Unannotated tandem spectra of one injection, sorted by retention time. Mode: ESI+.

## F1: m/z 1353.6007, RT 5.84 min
m/z (Th)	intensity
117.0730	38
129.0713	36
143.0827	32
145.1023	32
169.1001	33
181.1048	24
186.0931	28
195.1161	46
205.0975	23
213.0955	23
224.1476	24
249.1597	32
257.1250	26
291.1672	33
313.2064	25
435.2677	29
495.2821	33
501.2638	25
556.2970	25
573.3309	27
615.3253	41
735.3801	41
769.3761	33
877.4127	32
937.4495	25
997.4448	41
1058.4774	30
1117.4719	46
1118.4807	28
1177.5093	60
1178.5081	32
1237.5255	83
1238.5312	39
1297.5535	87
1298.5408	54
1353.6149	100

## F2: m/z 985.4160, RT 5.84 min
m/z (Th)	intensity
105.0685	10
107.0820	7
109.0579	7
119.0832	7
121.1040	7
123.0811	7
129.0693	10
143.0859	7
149.1481	7
159.1190	7
173.1351	9
192.0884	8
195.1202	8
205.1293	8
228.1540	8
263.1759	8
305.1126	9
317.0732	7
343.2038	9
344.2137	7
363.2284	13
417.2835	9
438.2637	7
505.2518	10
522.2938	7
584.2418	7
625.3005	9
667.3962	7
672.4463	8
704.4545	7
805.3487	11
806.3670	8
859.3766	7
903.4350	7
983.4799	8
985.4247	100

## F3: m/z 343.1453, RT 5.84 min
m/z (Th)	intensity
105.0331	63
106.0381	6
107.0841	6
113.0595	4
133.1036	6
149.0971	4
163.0759	100
164.0809	15
177.0363	4
223.0922	5
223.1367	5
251.2042	6
263.0695	5
272.2481	5
278.9514	4
279.1607	6
281.1506	5
281.1840	5
287.0215	5
306.6704	4
307.1928	5
307.2701	4
323.2571	8
324.3829	5
325.2278	4
335.1777	6

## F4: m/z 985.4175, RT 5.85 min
m/z (Th)	intensity
91.0544	12
117.0707	7
126.1414	6
127.0765	8
131.0822	10
133.0989	6
167.0847	10
168.0916	6
170.1096	10
179.0837	6
181.0977	8
189.1390	8
193.1007	7
207.1201	10
211.1506	6
219.1179	9
223.1470	6
249.1580	13
260.1621	7
303.2082	10
363.2265	8
445.2401	7
461.2750	7
506.2402	8
518.3187	7
544.2886	6
566.2754	8
625.2585	6
625.2960	21
626.3063	6
672.4547	8
685.3129	8
745.3621	7
746.3452	8
981.4698	14
985.4241	100

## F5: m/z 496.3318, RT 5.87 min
m/z (Th)	intensity
98.9806	7
104.1060	14
117.0749	9
119.0811	8
121.0993	6
124.9994	18
141.0633	7
163.0876	7
167.0647	6
179.0121	7
179.0866	7
184.0727	24
199.1462	7
201.1278	7
207.1411	6
233.1535	7
251.1689	7
253.1484	7
254.1458	7
258.1060	7
261.1144	9
261.1536	7
264.2310	7
265.2538	8
275.2639	7
277.1803	7
302.1567	13
309.1789	12
319.1965	11
337.1028	16
371.0991	7
416.2758	7
457.1473	7
478.3314	9
487.2470	7
496.3372	100

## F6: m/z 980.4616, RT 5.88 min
m/z (Th)	intensity
115.0508	23
117.0700	19
129.0737	21
131.0819	19
146.1017	16
157.0997	19
159.1157	20
165.0679	15
167.0827	36
175.1127	15
181.1049	22
193.1017	23
197.1368	40
217.1013	20
219.1156	22
221.1353	19
235.1400	21
246.1330	24
255.1483	15
303.2105	32
363.2336	16
461.2658	19
483.2678	19
505.2676	20
603.3224	24
625.2951	21
633.2439	15
656.8746	16
685.3245	21
723.3520	17
843.4095	20
903.4183	52
904.4160	35
905.4344	34
978.5495	16
980.4662	100

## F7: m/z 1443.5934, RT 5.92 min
m/z (Th)	intensity
127.1143	7
225.1183	7
227.1483	8
247.1495	8
285.1139	8
319.1678	9
367.1378	7
400.2558	7
422.2678	9
458.1251	7
547.3065	8
563.2819	9
583.3047	7
591.2576	9
635.2361	9
655.2467	8
702.3672	11
753.3223	9
765.4191	8
955.2785	7
964.4336	10
1091.9417	8
1263.5253	28
1264.5417	26
1323.5557	42
1324.5665	21
1325.5555	10
1383.5754	32
1384.5807	31
1385.5917	26
1386.6124	17
1438.6062	10
1440.6198	11
1441.6344	7
1441.6816	8
1443.5955	100

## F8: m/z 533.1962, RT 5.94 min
m/z (Th)	intensity
105.0329	20
163.0743	13
197.0088	3
359.0757	4
362.1265	100
363.1293	11
364.1239	5
399.1131	4
503.1364	29
504.1391	9
521.1487	4

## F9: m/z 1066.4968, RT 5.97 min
m/z (Th)	intensity
107.0851	18
117.0712	26
119.0889	14
120.0910	14
123.0424	14
131.0841	14
133.0991	14
143.0851	23
159.1174	24
167.0851	26
172.1241	14
180.0889	16
183.1133	14
203.0842	18
218.1019	20
223.1516	22
236.1518	26
261.1061	17
311.2009	15
335.1450	14
389.2490	31
390.2472	21
467.2871	14
478.4541	15
509.2887	15
569.2997	16
591.2897	20
630.3970	14
711.3474	22
771.3574	37
815.3629	14
936.0234	14
951.4122	19
989.4609	34
990.4606	16
1066.5099	100

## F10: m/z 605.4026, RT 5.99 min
m/z (Th)	intensity
102.0675	6
105.0344	6
132.0891	7
133.0987	7
151.0722	6
158.1018	6
180.1072	6
203.1263	6
209.1181	6
219.1403	6
226.0593	6
227.1289	8
228.1265	6
233.1882	16
242.1611	6
257.1851	6
259.2041	6
261.1080	50
262.1152	9
263.1059	6
273.1867	6
290.1823	6
293.2077	6
326.2218	6
337.1070	31
365.1353	100
366.1377	35
367.1389	9
400.2207	6
432.0479	6
435.1356	6
494.3121	6
553.3987	6
596.8857	15
603.3813	18
605.4013	49

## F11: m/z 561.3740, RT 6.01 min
m/z (Th)	intensity
109.1014	16
123.0347	11
125.0941	9
133.0851	14
164.1050	12
171.0993	11
177.1102	9
195.1173	9
227.1258	37
233.1895	32
261.1083	13
261.1862	9
293.2126	17
305.1019	10
319.1899	10
323.1591	9
335.1738	9
344.2540	10
364.7237	10
365.1371	14
384.3020	13
402.3199	11
416.1792	11
432.2963	10
452.3488	9
457.2671	11
465.3462	12
473.2796	11
543.3087	12
543.3886	22
552.8673	15
555.3372	10
558.4613	12
559.3098	15
559.4709	21
561.3776	100

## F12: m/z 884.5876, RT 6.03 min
m/z (Th)	intensity
105.0682	5
106.0742	5
115.0511	5
118.0792	7
119.0821	5
149.0631	4
165.0858	5
167.1089	5
177.1207	4
196.0182	4
197.0969	4
198.1114	5
212.1011	4
217.1676	4
227.1208	7
233.1886	9
234.2725	5
239.1052	5
261.0289	5
265.1631	5
283.1509	4
289.1913	9
290.1455	5
295.2270	4
298.1378	5
311.2306	5
337.1205	5
340.2964	5
363.1991	5
431.2596	5
435.2572	5
588.4184	6
726.3625	5
867.5759	13
868.5654	9
884.5952	100

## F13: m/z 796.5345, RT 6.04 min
m/z (Th)	intensity
97.0985	5
107.0429	4
121.0674	7
124.0823	4
125.0964	7
131.0827	4
137.0942	5
154.0979	4
167.0908	4
177.1209	4
184.0699	6
207.1398	4
217.1574	4
227.0980	4
233.1888	10
243.1178	7
277.2094	7
311.1920	5
321.2336	4
335.1812	4
337.2336	4
339.7062	4
361.8704	5
381.1867	5
383.1650	4
428.2180	4
451.2964	6
585.2415	4
628.3618	5
659.2885	4
717.4578	4
735.4409	7
765.4324	5
779.5196	11
780.5201	10
796.5396	100

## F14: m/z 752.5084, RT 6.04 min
m/z (Th)	intensity
91.0584	4
95.0841	3
118.0765	6
119.0875	6
133.0851	4
147.0851	4
164.1128	3
177.0865	3
200.0976	4
233.1840	4
304.1790	6
354.2748	3
362.1238	4
371.2133	3
393.6855	4
397.2269	5
409.2398	4
417.2630	4
425.2404	4
435.2903	4
463.2344	4
514.2540	7
519.5665	4
547.2571	4
585.7274	4
695.3234	4
696.4890	4
717.4264	6
735.4914	9
736.4917	13
737.4144	4
741.9034	4
743.4638	5
749.4216	6
750.4763	4
752.5167	100

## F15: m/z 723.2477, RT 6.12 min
m/z (Th)	intensity
379.1461	3
380.1486	3
381.1089	100
382.1119	27
383.1086	11

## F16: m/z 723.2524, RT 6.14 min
m/z (Th)	intensity
381.1102	100
382.1115	21
383.1105	10

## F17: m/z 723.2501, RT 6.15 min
m/z (Th)	intensity
381.1089	100
382.1121	23
383.1086	10
384.1117	5

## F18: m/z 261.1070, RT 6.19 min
m/z (Th)	intensity
121.1017	6
123.1118	8
133.1025	5
137.1290	7
147.1177	5
151.1162	6
161.1311	8
163.1448	7
165.9797	6
173.1296	5
175.1445	8
179.1773	5
183.1726	6
190.8666	6
197.1274	6
200.1086	6
203.1831	7
207.1390	6
209.1526	6
217.1513	5
219.2117	4
225.1443	5
227.1648	6
228.0515	6
245.2228	6
259.0983	4
261.1070	100

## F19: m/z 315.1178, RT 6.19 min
m/z (Th)	intensity
105.0331	60
109.1004	11
111.0789	10
111.1141	43
115.0753	11
119.0842	10
125.0929	13
125.1296	10
133.1011	10
137.0941	12
141.0894	15
149.0586	100
150.0632	25
150.1353	10
151.1113	11
151.1469	9
155.0989	8
163.1403	10
167.1471	12
167.1831	8
179.1402	11
179.1773	11
199.1663	22
211.0656	8
211.1089	11
211.2100	11
221.1849	10
221.2257	11
246.2324	16
253.1930	10
254.1968	9
261.2214	8
263.2336	36
264.2470	10
273.1112	10
298.2473	9

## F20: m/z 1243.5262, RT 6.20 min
m/z (Th)	intensity
107.0888	9
117.0686	9
141.0658	9
165.0895	9
169.0964	9
184.0697	9
237.1629	13
255.1391	9
306.1737	9
327.1983	9
360.2040	13
381.2576	14
401.1919	13
441.2702	13
501.2968	13
562.3148	10
743.3817	9
744.0540	11
763.3721	10
823.3732	13
825.4011	10
884.4061	18
1003.4420	13
1004.4647	17
1063.4725	20
1064.4872	21
1123.4922	25
1124.4965	18
1183.5007	11
1184.5144	14
1185.5184	9
1186.5674	9
1239.5930	16
1240.6071	9
1241.4982	10
1243.5309	100

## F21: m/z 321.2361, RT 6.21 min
m/z (Th)	intensity
97.1050	7
99.0978	8
133.0965	8
139.1432	8
141.0918	7
149.1285	8
163.1492	6
165.1221	7
175.1471	7
177.1208	7
177.1631	7
179.1348	11
181.1628	8
183.1726	8
207.1711	11
217.1940	8
243.1399	7
245.2296	12
246.2312	7
247.1867	8
250.0362	8
263.2400	16
264.2392	5
277.0649	7
281.2447	7
301.2006	7
303.1557	8
303.2240	18
309.1609	9
319.1863	7
319.2238	6
321.2393	100

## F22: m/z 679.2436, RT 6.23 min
m/z (Th)	intensity
227.1272	6
337.1030	44
337.2028	4
338.1060	14
365.1356	100
366.1362	24
379.1570	3
677.3706	3

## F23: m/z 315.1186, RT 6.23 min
m/z (Th)	intensity
91.0697	5
93.0651	5
97.1004	5
105.0324	25
105.0733	5
106.0463	6
111.1180	5
117.0644	6
123.1164	5
125.0946	5
135.1181	5
137.0942	5
145.0959	5
147.1149	6
149.0592	100
149.1301	5
150.0656	22
153.1271	6
157.1261	7
163.0701	5
167.1803	5
177.0898	7
177.1103	5
177.1577	6
183.0974	6
185.1612	6
193.1591	10
194.1632	5
197.1528	5
205.1918	5
207.1765	5
208.1866	7
245.2224	14
263.2365	16
299.1444	5
313.1602	6

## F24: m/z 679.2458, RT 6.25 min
m/z (Th)	intensity
163.0745	4
211.0717	3
337.1040	56
337.2060	3
338.1088	8
365.1365	100
366.1405	26
367.1425	4
501.2016	4
677.3900	4
677.4254	4

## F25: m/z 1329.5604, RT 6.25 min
m/z (Th)	intensity
118.0669	10
121.0997	11
195.1203	10
227.1671	11
272.1137	11
280.1815	10
289.1644	11
301.1631	11
325.1898	13
351.2206	12
353.2354	20
467.2889	22
483.5339	11
587.3398	15
610.2443	11
647.3595	15
807.4119	11
849.4191	10
910.4348	15
969.4418	21
1029.4756	21
1089.4670	13
1090.4677	19
1090.4879	13
1091.5089	11
1149.5190	25
1150.5176	15
1151.5094	16
1209.5258	40
1210.5265	29
1269.5575	47
1270.5527	48
1325.6183	14
1326.6196	17
1327.6176	12
1329.5775	100

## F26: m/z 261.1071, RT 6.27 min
m/z (Th)	intensity
95.0861	4
97.0640	4
97.0973	4
109.0992	9
135.1112	4
137.0943	5
138.1369	5
141.1299	4
148.0672	4
151.1214	4
163.1185	5
189.1635	4
201.1819	5
205.1179	4
207.1385	4
208.1358	4
209.1495	8
219.0896	5
227.1671	8
234.1783	4
245.2244	12
246.2440	4
259.1502	8
261.1086	100

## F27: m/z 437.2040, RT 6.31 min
m/z (Th)	intensity
139.0683	6
149.0484	6
191.0315	7
192.0771	6
195.0145	11
196.7759	8
239.1296	7
240.9973	13
241.1630	7
242.0685	7
253.0729	7
255.1678	6
261.0391	9
270.1067	8
277.2238	6
279.0493	15
279.1087	15
285.0782	7
286.2235	6
296.1044	8
297.0619	18
300.1837	6
302.1503	6
303.1602	7
307.1353	23
309.1400	7
353.1142	7
383.2854	6
390.2647	7
410.1924	11
417.0881	7
421.2866	6
430.7970	7
434.2289	7
435.2773	11
437.2067	100

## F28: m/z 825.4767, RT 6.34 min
m/z (Th)	intensity
95.0839	7
99.0403	5
99.0779	5
107.0849	5
108.0861	5
111.0872	5
123.1139	9
125.0923	31
143.1061	5
157.1083	7
163.1079	8
166.0743	6
171.0993	21
172.1055	5
179.0973	5
189.1084	13
192.0934	5
227.1266	55
228.1280	14
245.1367	100
246.1385	28
267.1248	5
271.2020	6
313.2703	64
314.2767	13
337.0869	6
354.1992	5
377.1558	6
483.3679	50
484.3676	16
485.3573	6
501.3780	23
502.3934	15
503.3912	7
518.3063	5
657.8891	5

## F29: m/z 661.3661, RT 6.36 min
m/z (Th)	intensity
145.0584	7
149.0945	7
163.0765	7
167.1010	7
177.1129	7
184.0716	23
239.1701	7
242.9819	7
243.1493	7
243.1989	8
267.1498	12
301.0558	9
312.8987	7
314.2788	7
320.2350	7
340.2375	8
365.1357	100
365.2288	9
366.1376	25
373.2168	7
390.2176	7
393.2909	8
415.2403	7
418.2217	7
435.3150	10
451.0178	7
471.3828	8
486.2389	7
495.2589	7
532.3601	7
569.8565	7
584.2989	7
609.4188	8
625.3698	8
658.5109	8
659.3680	11

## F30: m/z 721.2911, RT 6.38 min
m/z (Th)	intensity
123.0392	7
125.0920	10
129.0723	6
131.0835	5
147.1106	5
161.1362	6
163.0742	6
175.1499	6
178.0959	6
184.0742	6
201.1252	6
225.1756	6
227.1234	6
231.1200	5
267.1513	6
299.1469	6
309.2136	6
314.2824	6
365.1347	100
366.1363	22
367.0664	9
379.1490	92
380.1544	30
381.1107	7
441.2504	6
461.3150	6
495.2236	6
556.7626	7
561.1481	6
618.8393	6
648.4850	6
703.4183	6
705.4977	8
706.4795	6
718.5124	6
719.4306	9

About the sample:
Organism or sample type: Homo sapiens
Mass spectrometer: maXis
Sample: material: skin swab
Study: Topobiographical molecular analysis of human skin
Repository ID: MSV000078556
